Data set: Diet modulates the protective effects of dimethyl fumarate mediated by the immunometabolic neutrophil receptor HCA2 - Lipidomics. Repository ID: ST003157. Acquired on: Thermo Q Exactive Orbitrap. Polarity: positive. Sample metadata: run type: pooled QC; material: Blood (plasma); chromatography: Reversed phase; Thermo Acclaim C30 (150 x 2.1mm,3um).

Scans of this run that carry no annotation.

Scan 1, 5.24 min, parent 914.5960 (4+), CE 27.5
very strong [above 70% of base peak]:
309.279
medium [10-30%]:
307.265 310.284 450.176 477.771 575.794 1127.114
weak [below 10%]:
283.264 309.110 416.992

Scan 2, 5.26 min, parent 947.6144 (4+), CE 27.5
very strong [above 70% of base peak]:
309.280
medium [10-30%]:
310.283 1027.495 1431.521
weak [below 10%]:
265.032 307.265 352.616 370.655 654.541

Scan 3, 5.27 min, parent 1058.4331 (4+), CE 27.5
very strong [above 70% of base peak]:
309.279
medium [10-30%]:
310.283 333.423 412.578 857.017 2289.527

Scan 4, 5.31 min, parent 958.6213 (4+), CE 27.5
very strong [above 70% of base peak]:
309.279
medium [10-30%]:
310.283 1597.312
weak [below 10%]:
307.267 375.203 413.486 563.045 597.585 1335.530 1548.970

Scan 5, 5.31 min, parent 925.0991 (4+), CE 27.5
very strong [above 70% of base peak]:
309.280
medium [10-30%]:
310.283 761.726 835.998 1121.523 1714.837 2775.797 3291.362
weak [below 10%]:
331.176 446.914

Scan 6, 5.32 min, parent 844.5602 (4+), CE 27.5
very strong [above 70% of base peak]:
309.279
medium [10-30%]:
310.283
weak [below 10%]:
283.266 307.264 416.972 509.279 574.003 812.665 1133.848 2024.681

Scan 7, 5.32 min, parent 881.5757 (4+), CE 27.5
very strong [above 70% of base peak]:
309.279
medium [10-30%]:
283.265 307.264 310.282 500.709 575.413 608.599 1077.591 1528.578 1593.973

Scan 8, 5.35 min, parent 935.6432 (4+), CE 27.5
very strong [above 70% of base peak]:
309.280
strong [30-70%]:
415.178 416.181 471.241 472.243 527.305 528.308 564.235 582.247 620.298

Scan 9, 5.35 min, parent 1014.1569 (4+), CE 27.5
very strong [above 70% of base peak]:
309.279
medium [10-30%]:
310.284 3024.201 3672.538
weak [below 10%]:
283.175 297.733 371.229 859.234 3343.506

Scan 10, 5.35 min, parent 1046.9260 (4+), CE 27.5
very strong [above 70% of base peak]:
309.280
medium [10-30%]:
310.282 509.243 509.310 634.917 831.466 1099.389 1295.076 1594.531 2974.592

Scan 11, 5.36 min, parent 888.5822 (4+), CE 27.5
very strong [above 70% of base peak]:
309.279
medium [10-30%]:
310.283
weak [below 10%]:
283.264 307.265 343.538 509.299 712.961 951.084 1161.363 3481.385

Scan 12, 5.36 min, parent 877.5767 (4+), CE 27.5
very strong [above 70% of base peak]:
309.279
medium [10-30%]:
310.284
weak [below 10%]:
274.366 295.966 309.314 1022.687 1362.642 1682.698

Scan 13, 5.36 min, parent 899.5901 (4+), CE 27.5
very strong [above 70% of base peak]:
309.280
medium [10-30%]:
310.282 1285.264 1536.961 1716.989
weak [below 10%]:
274.930 307.263 362.520 377.752 2205.823

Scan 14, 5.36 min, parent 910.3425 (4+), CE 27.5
very strong [above 70% of base peak]:
309.280
medium [10-30%]:
269.394 310.284 556.837 557.993 713.285 1260.291 2091.583 3410.776

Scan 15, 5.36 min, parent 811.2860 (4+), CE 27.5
very strong [above 70% of base peak]:
309.280
medium [10-30%]:
310.284
weak [below 10%]:
243.904 283.264 307.263 424.436 457.722 581.019 1064.066

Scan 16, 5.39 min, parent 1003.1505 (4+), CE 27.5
very strong [above 70% of base peak]:
309.280
medium [10-30%]:
310.282
weak [below 10%]:
327.204 854.559 1335.348 1491.944 2158.573 2760.387 3216.677 3293.778

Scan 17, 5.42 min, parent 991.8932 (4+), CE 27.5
very strong [above 70% of base peak]:
309.280
medium [10-30%]:
310.283
weak [below 10%]:
445.240 577.726 591.698 1905.814 2210.111

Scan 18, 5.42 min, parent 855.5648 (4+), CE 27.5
very strong [above 70% of base peak]:
309.280
medium [10-30%]:
310.284
weak [below 10%]:
307.263 327.198 351.815 461.013 509.264 1430.708 2218.172 3058.203

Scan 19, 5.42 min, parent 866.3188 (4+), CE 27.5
very strong [above 70% of base peak]:
309.279
medium [10-30%]:
310.283
weak [below 10%]:
288.135 292.220 307.264 500.887 591.357 874.647 988.551 1610.107

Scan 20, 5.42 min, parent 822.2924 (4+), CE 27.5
very strong [above 70% of base peak]:
309.279
medium [10-30%]:
310.283 639.493 1494.906 1899.181 2453.574
weak [below 10%]:
294.363 626.281 693.929

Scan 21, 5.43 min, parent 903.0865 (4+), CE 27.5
very strong [above 70% of base peak]:
309.280
medium [10-30%]:
310.284 363.926 458.545 483.937 501.185 856.318 2442.703

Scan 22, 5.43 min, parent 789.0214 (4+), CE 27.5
very strong [above 70% of base peak]:
309.280
medium [10-30%]:
283.266 307.264 310.283 599.566 1042.383 1347.122 2170.784
weak [below 10%]:
282.109 311.291

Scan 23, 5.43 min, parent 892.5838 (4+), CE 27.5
very strong [above 70% of base peak]:
309.279
medium [10-30%]:
283.264 310.281 577.197 1403.781 1413.197 2393.034 2412.688 2650.817
weak [below 10%]:
377.590

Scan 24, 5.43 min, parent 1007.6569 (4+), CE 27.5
very strong [above 70% of base peak]:
309.279
strong [30-70%]:
283.264 457.938 587.970 591.082 858.986 2175.712 2919.362

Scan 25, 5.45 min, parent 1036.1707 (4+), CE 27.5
very strong [above 70% of base peak]:
309.280
medium [10-30%]:
310.284 562.262 782.131 1003.768 1138.253
weak [below 10%]:
289.212 927.076

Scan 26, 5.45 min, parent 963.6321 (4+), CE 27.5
very strong [above 70% of base peak]:
309.280
strong [30-70%]:
283.265
medium [10-30%]:
310.284 395.794 425.796 1018.864 1452.647 1724.429 1809.298 1983.351

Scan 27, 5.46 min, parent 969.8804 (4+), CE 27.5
very strong [above 70% of base peak]:
309.280
medium [10-30%]:
310.284
weak [below 10%]:
327.203 419.078 509.377 718.870 985.666 1164.947 1226.908 3637.689

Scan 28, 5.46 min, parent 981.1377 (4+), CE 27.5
very strong [above 70% of base peak]:
309.280
medium [10-30%]:
310.283
weak [below 10%]:
371.230 509.420 962.662 1350.942 2166.226 2262.924 2829.225 3548.517

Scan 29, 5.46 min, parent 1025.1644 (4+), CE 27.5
very strong [above 70% of base peak]:
309.279
medium [10-30%]:
310.283 647.390 2464.648
weak [below 10%]:
362.278 610.958 955.982

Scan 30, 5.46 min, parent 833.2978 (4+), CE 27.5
very strong [above 70% of base peak]:
309.279
medium [10-30%]:
310.283 2174.415 2742.633
weak [below 10%]:
261.793 307.266 444.273 622.396 764.304 2095.298

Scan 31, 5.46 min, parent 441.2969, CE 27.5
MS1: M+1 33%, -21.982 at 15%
very strong [above 70% of base peak]:
441.296
strong [30-70%]:
91.953
weak [below 10%]:
51.932

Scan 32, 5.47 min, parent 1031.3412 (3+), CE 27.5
very strong [above 70% of base peak]:
309.279
medium [10-30%]:
251.434 310.284 418.505 1531.990 1745.164

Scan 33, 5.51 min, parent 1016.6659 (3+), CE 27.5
very strong [above 70% of base peak]:
309.281
medium [10-30%]:
260.034 276.474 296.913 307.264 310.283 572.124 845.004 1043.673 1776.460

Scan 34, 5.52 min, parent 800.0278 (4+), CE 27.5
very strong [above 70% of base peak]:
309.279
medium [10-30%]:
239.152 307.263 310.282 917.042 1304.089 1366.357 1536.659 2442.373
weak [below 10%]:
826.417

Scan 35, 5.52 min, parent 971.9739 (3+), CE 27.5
very strong [above 70% of base peak]:
309.279
medium [10-30%]:
293.445 307.263 361.565 504.327 663.947 683.130 1422.373

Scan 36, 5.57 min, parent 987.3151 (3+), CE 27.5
very strong [above 70% of base peak]:
309.279
medium [10-30%]:
307.264 310.284 355.491 413.894 819.010 1058.689 2469.165 2548.274 2680.629

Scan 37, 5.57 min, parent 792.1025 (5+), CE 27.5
very strong [above 70% of base peak]:
309.279
strong [30-70%]:
1880.976 3502.625
medium [10-30%]:
380.098 388.403 790.054 863.469 1172.191 1226.742 1592.003

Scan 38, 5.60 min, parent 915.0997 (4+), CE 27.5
very strong [above 70% of base peak]:
309.279
medium [10-30%]:
310.283
weak [below 10%]:
394.484 652.664 1438.740 1446.850 2200.028 2388.630 2389.399 2727.224

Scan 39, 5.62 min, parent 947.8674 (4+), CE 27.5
very strong [above 70% of base peak]:
309.279
medium [10-30%]:
310.284
weak [below 10%]:
283.175 327.202 415.249 608.678 745.663 1150.273 1463.918 1766.151

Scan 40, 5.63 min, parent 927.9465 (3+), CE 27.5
very strong [above 70% of base peak]:
309.279
medium [10-30%]:
310.283 327.205 375.829 411.051 421.627 1431.670
weak [below 10%]:
205.555 284.611

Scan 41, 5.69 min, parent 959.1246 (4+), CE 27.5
very strong [above 70% of base peak]:
309.280
medium [10-30%]:
310.283
weak [below 10%]:
283.176 307.264 327.200 422.518 427.334 1158.119 2703.948 3597.614

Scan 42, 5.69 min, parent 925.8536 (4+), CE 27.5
very strong [above 70% of base peak]:
309.279
strong [30-70%]:
337.274
medium [10-30%]:
310.284
weak [below 10%]:
283.263 327.202 747.608 970.528 1191.794

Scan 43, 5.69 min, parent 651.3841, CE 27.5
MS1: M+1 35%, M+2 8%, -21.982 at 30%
very strong [above 70% of base peak]:
184.074 651.387
medium [10-30%]:
91.951 185.078
weak [below 10%]:
62.982 116.993 132.988 223.020 311.019 636.235

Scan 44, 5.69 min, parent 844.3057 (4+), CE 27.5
very strong [above 70% of base peak]:
309.280
medium [10-30%]:
310.284 661.483 785.478
weak [below 10%]:
283.995 728.437 778.467 1263.911 3004.712

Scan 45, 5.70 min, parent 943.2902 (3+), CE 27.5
very strong [above 70% of base peak]:
309.280
medium [10-30%]:
307.264 310.283 509.268 1887.622
weak [below 10%]:
224.407 344.296 444.986 456.945 533.385

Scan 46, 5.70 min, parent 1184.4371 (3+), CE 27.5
very strong [above 70% of base peak]:
309.279
strong [30-70%]:
1307.354
medium [10-30%]:
243.174 272.932 326.677 396.665 760.992 1111.624 1283.567 1790.166

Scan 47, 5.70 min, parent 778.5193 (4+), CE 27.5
very strong [above 70% of base peak]:
309.279
medium [10-30%]:
310.284 974.411 1165.411 1300.235 2999.166
weak [below 10%]:
378.943 379.854 509.298 650.854

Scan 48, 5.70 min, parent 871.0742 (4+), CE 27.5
very strong [above 70% of base peak]:
309.280
medium [10-30%]:
310.282 1511.670 1691.262 3424.579
weak [below 10%]:
283.264 345.957 367.863

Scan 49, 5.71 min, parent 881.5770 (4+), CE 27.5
very strong [above 70% of base peak]:
309.280
medium [10-30%]:
310.284 859.206 2392.892
weak [below 10%]:
246.993 283.266 300.679 359.670 363.793 426.993

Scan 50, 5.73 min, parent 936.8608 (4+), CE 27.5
very strong [above 70% of base peak]:
309.279
medium [10-30%]:
310.283 783.506
weak [below 10%]:
274.343 283.266 442.757 539.800 568.760 1367.284 2715.190

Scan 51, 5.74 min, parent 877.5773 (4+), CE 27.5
very strong [above 70% of base peak]:
309.279
medium [10-30%]:
310.283 809.518
weak [below 10%]:
271.954 495.841 509.198 1208.998 1219.155 1751.716 1976.448

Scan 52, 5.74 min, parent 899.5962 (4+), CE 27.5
very strong [above 70% of base peak]:
309.279
medium [10-30%]:
310.285
weak [below 10%]:
247.242 283.176 307.265 503.311 783.507 960.372 2021.079 2167.256

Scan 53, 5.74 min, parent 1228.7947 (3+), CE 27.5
very strong [above 70% of base peak]:
309.280
strong [30-70%]:
509.290 860.321 1045.926 1102.044 1168.803 1196.118 1594.948 2107.646 3319.432

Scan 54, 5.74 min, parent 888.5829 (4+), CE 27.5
very strong [above 70% of base peak]:
309.279
medium [10-30%]:
310.283 912.288 3084.469
weak [below 10%]:
246.992 305.032 829.498

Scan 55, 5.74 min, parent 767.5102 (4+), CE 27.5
very strong [above 70% of base peak]:
309.279
medium [10-30%]:
310.284
weak [below 10%]:
283.265 443.631 687.628 911.372 1170.007 1435.730 1633.253 2185.560

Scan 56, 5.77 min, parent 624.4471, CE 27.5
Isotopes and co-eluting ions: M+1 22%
very strong [above 70% of base peak]:
91.953
strong [30-70%]:
83.889 87.998 91.948 93.106 244.773 364.002 485.331 495.888

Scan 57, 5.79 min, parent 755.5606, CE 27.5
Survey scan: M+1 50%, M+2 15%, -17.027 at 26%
very strong [above 70% of base peak]:
89.060 91.948 91.954 309.278
strong [30-70%]:
73.096 372.088 414.054

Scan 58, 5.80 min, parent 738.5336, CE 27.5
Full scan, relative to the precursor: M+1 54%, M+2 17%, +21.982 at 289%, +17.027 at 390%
very strong [above 70% of base peak]:
91.949 487.431
strong [30-70%]:
89.060 133.086 137.901 296.799 365.708 611.426 629.014 683.526

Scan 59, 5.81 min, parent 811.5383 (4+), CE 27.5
very strong [above 70% of base peak]:
309.280
medium [10-30%]:
310.284 628.531 752.525
weak [below 10%]:
230.778 283.264 309.314 311.288 314.866 624.688

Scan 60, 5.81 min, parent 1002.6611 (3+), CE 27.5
very strong [above 70% of base peak]:
309.279
medium [10-30%]:
310.283
weak [below 10%]:
307.264 465.936 509.275 515.195 1092.089 1578.987 2448.681 2587.137
